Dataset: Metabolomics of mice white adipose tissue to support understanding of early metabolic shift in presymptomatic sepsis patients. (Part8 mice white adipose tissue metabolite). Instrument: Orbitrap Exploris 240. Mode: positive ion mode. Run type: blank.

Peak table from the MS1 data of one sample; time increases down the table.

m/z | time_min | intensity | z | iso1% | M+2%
121.954 | 13.43 | 5.9e4 | - | - | -
402.358 | 13.44 | 7.3e4 | - | - | -
213.185 | 13.44 | 7.0e4 | - | - | -
156.102 | 13.44 | 5.7e4 | - | - | -
612.468 | 13.45 | 8.2e4 | - | - | -
565.855 | 13.45 | 7.7e4 | - | - | -
152.969 | 13.46 | 7.7e4 | - | - | -
299.014 | 13.46 | 6.8e4 | - | - | -
522.597 | 13.46 | 6.8e4 | - | - | -
185.154 | 13.46 | 6.3e4 | - | - | -
304.942 | 13.46 | 6.0e4 | - | - | -
207.159 | 13.46 | 5.9e4 | - | - | -
111.044 | 13.46 | 5.0e4 | - | - | -
452.395 | 13.47 | 2.1e5 | - | - | -
521.773 | 13.47 | 7.0e4 | - | - | -
215.126 | 13.47 | 6.5e4 | - | - | -
97.101 | 13.47 | 6.3e4 | - | - | -
184.133 | 13.47 | 5.4e4 | - | - | -
647.558 | 13.48 | 7.0e4 | - | - | -
200.165 | 13.48 | 6.8e4 | - | - | -
318.264 | 13.48 | 5.9e4 | - | - | -
514.790 | 13.48 | 5.7e4 | - | - | -
481.891 | 13.48 | 5.3e4 | - | - | -
193.159 | 13.49 | 7.2e4 | - | - | -
489.315 | 13.49 | 6.8e4 | - | - | -
229.143 | 13.49 | 6.7e4 | - | - | -
246.178 | 13.49 | 6.2e4 | - | - | -
522.753 | 13.49 | 5.8e4 | - | - | -
225.185 | 13.49 | 5.5e4 | - | - | -
142.086 | 13.49 | 5.4e4 | - | - | -
155.047 | 13.49 | 5.4e4 | - | - | -
328.012 | 13.49 | 4.7e4 | - | - | -
568.442 | 13.51 | 1.1e5 | - | - | -
135.102 | 13.51 | 7.6e4 | - | - | -
448.350 | 13.51 | 6.3e4 | - | - | -
279.232 | 13.51 | 6.2e4 | - | - | -
433.332 | 13.51 | 5.8e4 | - | - | -
656.400 | 13.51 | 5.5e4 | - | - | -
268.227 | 13.52 | 7.1e4 | - | - | -
153.127 | 13.52 | 7.0e4 | - | - | -
653.407 | 13.52 | 6.3e4 | - | - | -
148.973 | 13.52 | 5.3e4 | - | - | -
554.410 | 13.52 | 5.3e4 | - | - | -
570.458 | 13.53 | 7.4e4 | - | - | -
303.289 | 13.54 | 1.3e5 | - | - | -
183.138 | 13.54 | 8.0e4 | - | - | -
380.301 | 13.54 | 5.5e4 | - | - | -
538.539 | 13.54 | 5.4e4 | - | - | -
267.268 | 13.54 | 5.3e4 | - | - | -
427.391 | 13.55 | 1.8e5 | - | - | -
129.091 | 13.55 | 5.7e4 | - | - | -
135.080 | 13.55 | 5.5e4 | - | - | -
587.868 | 13.55 | 5.3e4 | - | - | -
70.073 | 13.56 | 7.7e4 | - | - | -
213.185 | 13.56 | 7.2e4 | - | - | -
431.777 | 13.56 | 7.1e4 | - | - | -
469.329 | 13.56 | 6.2e4 | - | - | -
397.272 | 13.56 | 5.9e4 | - | - | -
88.087 | 13.56 | 5.8e4 | - | - | -
508.458 | 13.56 | 5.6e4 | - | - | -
93.070 | 13.56 | 5.5e4 | - | - | -
75.100 | 13.56 | 5.4e4 | - | - | -
631.894 | 13.56 | 5.0e4 | - | - | -
270.279 | 13.57 | 6.3e4 | - | - | -
148.097 | 13.57 | 6.2e4 | - | - | -
233.175 | 13.57 | 5.0e4 | - | - | -
445.289 | 13.58 | 8.0e4 | - | - | -
467.301 | 13.58 | 6.7e4 | - | - | -
313.178 | 13.58 | 5.3e4 | - | - | -
385.136 | 13.59 | 7.4e4 | - | - | -
336.311 | 13.59 | 5.7e4 | - | - | -
197.117 | 13.60 | 7.6e4 | - | - | -
103.050 | 13.60 | 7.1e4 | - | - | -
185.154 | 13.60 | 6.5e4 | - | - | -
402.358 | 13.60 | 6.0e4 | - | - | -
524.416 | 13.62 | 1.2e5 | - | - | -
139.075 | 13.62 | 7.7e4 | - | - | -
365.303 | 13.62 | 6.6e4 | - | - | -
521.829 | 13.62 | 6.5e4 | - | - | -
230.890 | 13.62 | 6.3e4 | - | - | -
73.969 | 13.62 | 6.2e4 | - | - | -
704.212 | 13.63 | 6.9e4 | - | - | -
384.838 | 13.63 | 6.8e4 | - | - | -
202.144 | 13.63 | 5.5e4 | - | - | -
144.102 | 13.63 | 5.3e4 | - | - | -
218.211 | 13.63 | 5.1e4 | - | - | -
343.296 | 13.64 | 6.3e4 | - | - | -
196.126 | 13.64 | 5.8e4 | - | - | -
702.214 | 13.65 | 1.2e5 | - | - | -
703.214 | 13.65 | 9.0e4 | - | - | -
491.309 | 13.65 | 8.9e4 | - | - | -
158.118 | 13.65 | 5.7e4 | - | - | -
557.850 | 13.65 | 5.7e4 | - | - | -
700.261 | 13.65 | 5.6e4 | - | - | -
684.297 | 13.66 | 6.3e4 | - | - | -
253.946 | 13.66 | 6.3e4 | - | - | -
361.222 | 13.67 | 7.6e4 | - | - | -
543.842 | 13.68 | 9.1e4 | - | - | -
716.553 | 13.68 | 8.2e4 | - | - | -
348.311 | 13.68 | 7.0e4 | - | - | -
168.102 | 13.68 | 6.9e4 | - | - | -
177.956 | 13.68 | 6.6e4 | - | - | -
143.107 | 13.68 | 6.1e4 | - | - | -
181.987 | 13.68 | 6.1e4 | - | - | -
257.247 | 13.68 | 5.4e4 | - | - | -
480.390 | 13.69 | 9.3e4 | - | - | -
133.959 | 13.69 | 6.6e4 | - | - | -
522.753 | 13.69 | 6.4e4 | - | - | -
123.055 | 13.69 | 6.2e4 | - | - | -
554.411 | 13.69 | 5.2e4 | - | - | -
88.087 | 13.69 | 5.0e4 | - | - | -
270.279 | 13.70 | 8.1e4 | - | - | -
157.086 | 13.70 | 6.4e4 | - | - | -
246.243 | 13.70 | 5.3e4 | - | - | -
330.009 | 13.70 | 5.2e4 | - | - | -
507.794 | 13.71 | 9.6e4 | - | - | -
300.290 | 13.71 | 7.8e4 | - | - | -
551.345 | 13.71 | 7.7e4 | - | - | -
172.170 | 13.71 | 6.9e4 | - | - | -
601.374 | 13.71 | 6.4e4 | - | - | -
514.789 | 13.71 | 5.8e4 | - | - | -
88.022 | 13.71 | 5.4e4 | - | - | -
200.165 | 13.71 | 5.3e4 | - | - | -
477.803 | 13.71 | 5.0e4 | - | - | -
93.070 | 13.71 | 4.8e4 | - | - | -
672.525 | 13.72 | 1.2e5 | - | - | -
367.376 | 13.72 | 8.0e4 | - | - | -
113.096 | 13.72 | 7.6e4 | - | - | -
233.175 | 13.72 | 6.3e4 | - | - | -
664.661 | 13.72 | 5.0e4 | - | - | -
199.133 | 13.74 | 9.1e4 | - | - | -
388.355 | 13.74 | 7.0e4 | - | - | -
183.174 | 13.74 | 5.9e4 | - | - | -
612.468 | 13.74 | 5.7e4 | - | - | -
308.280 | 13.75 | 6.9e4 | - | - | -
237.148 | 13.75 | 6.6e4 | - | - | -
350.327 | 13.75 | 5.9e4 | - | - | -
337.932 | 13.75 | 5.7e4 | - | - | -
288.290 | 13.75 | 5.6e4 | - | - | -
133.962 | 13.75 | 5.0e4 | - | - | -
243.195 | 13.77 | 7.3e4 | - | - | -
434.852 | 13.77 | 6.6e4 | - | - | -
119.086 | 13.77 | 5.5e4 | - | - | -
225.185 | 13.77 | 5.1e4 | - | - | -
366.373 | 13.78 | 2.6e5 | - | - | -
340.394 | 13.78 | 1.3e5 | - | - | -
357.300 | 13.78 | 6.8e4 | - | - | -
268.227 | 13.78 | 6.0e4 | - | - | -
85.101 | 13.78 | 5.8e4 | - | - | -
628.499 | 13.79 | 1.8e5 | 1 | 40 | -
379.282 | 13.79 | 8.3e4 | - | - | -
684.203 | 13.79 | 8.1e4 | - | - | -
719.703 | 13.79 | 6.8e4 | - | - | -
246.178 | 13.79 | 6.8e4 | - | - | -
187.096 | 13.79 | 6.7e4 | - | - | -
135.969 | 13.79 | 6.6e4 | - | - | -
163.075 | 13.79 | 6.6e4 | - | - | -
206.988 | 13.79 | 5.8e4 | - | - | -
241.180 | 13.79 | 5.6e4 | - | - | -
136.990 | 13.80 | 8.3e4 | - | - | -
445.288 | 13.80 | 7.4e4 | - | - | -
160.982 | 13.80 | 6.5e4 | - | - | -
256.300 | 13.80 | 6.5e4 | - | - | -
89.964 | 13.80 | 6.4e4 | - | - | -
347.125 | 13.80 | 5.9e4 | - | - | -
177.956 | 13.81 | 7.1e4 | - | - | -
609.881 | 13.81 | 6.7e4 | - | - | -
142.123 | 13.81 | 6.1e4 | - | - | -
568.442 | 13.82 | 8.1e4 | - | - | -
84.044 | 13.82 | 6.3e4 | - | - | -
103.075 | 13.83 | 7.2e4 | - | - | -
150.112 | 13.83 | 7.1e4 | - | - | -
67.054 | 13.83 | 6.9e4 | - | - | -
631.893 | 13.83 | 6.1e4 | - | - | -
106.086 | 13.83 | 5.9e4 | - | - | -
469.329 | 13.84 | 7.8e4 | - | - | -
244.227 | 13.84 | 7.1e4 | - | - | -
556.442 | 13.84 | 5.7e4 | - | - | -
513.416 | 13.84 | 5.7e4 | - | - | -
591.496 | 13.84 | 4.9e4 | - | - | -
684.297 | 13.84 | 4.7e4 | - | - | -
668.686 | 13.86 | 7.0e4 | - | - | -
315.253 | 13.86 | 6.8e4 | - | - | -
300.290 | 13.86 | 6.7e4 | - | - | -
319.284 | 13.86 | 5.2e4 | - | - | -
130.123 | 13.86 | 4.5e4 | - | - | -
584.473 | 13.87 | 2.1e5 | 1 | 34 | -
469.295 | 13.87 | 9.8e4 | - | - | -
477.301 | 13.87 | 8.0e4 | - | - | -
237.185 | 13.87 | 6.9e4 | - | - | -
614.484 | 13.87 | 6.0e4 | - | - | -
148.097 | 13.87 | 5.2e4 | - | - | -
491.309 | 13.88 | 1.1e5 | - | - | -
541.450 | 13.88 | 8.0e4 | - | - | -
97.101 | 13.88 | 6.8e4 | - | - | -
631.392 | 13.89 | 9.5e4 | - | - | -
237.221 | 13.89 | 7.4e4 | - | - | -
154.123 | 13.89 | 6.4e4 | - | - | -
202.144 | 13.89 | 5.3e4 | - | - | -
573.359 | 13.90 | 8.7e4 | - | - | -
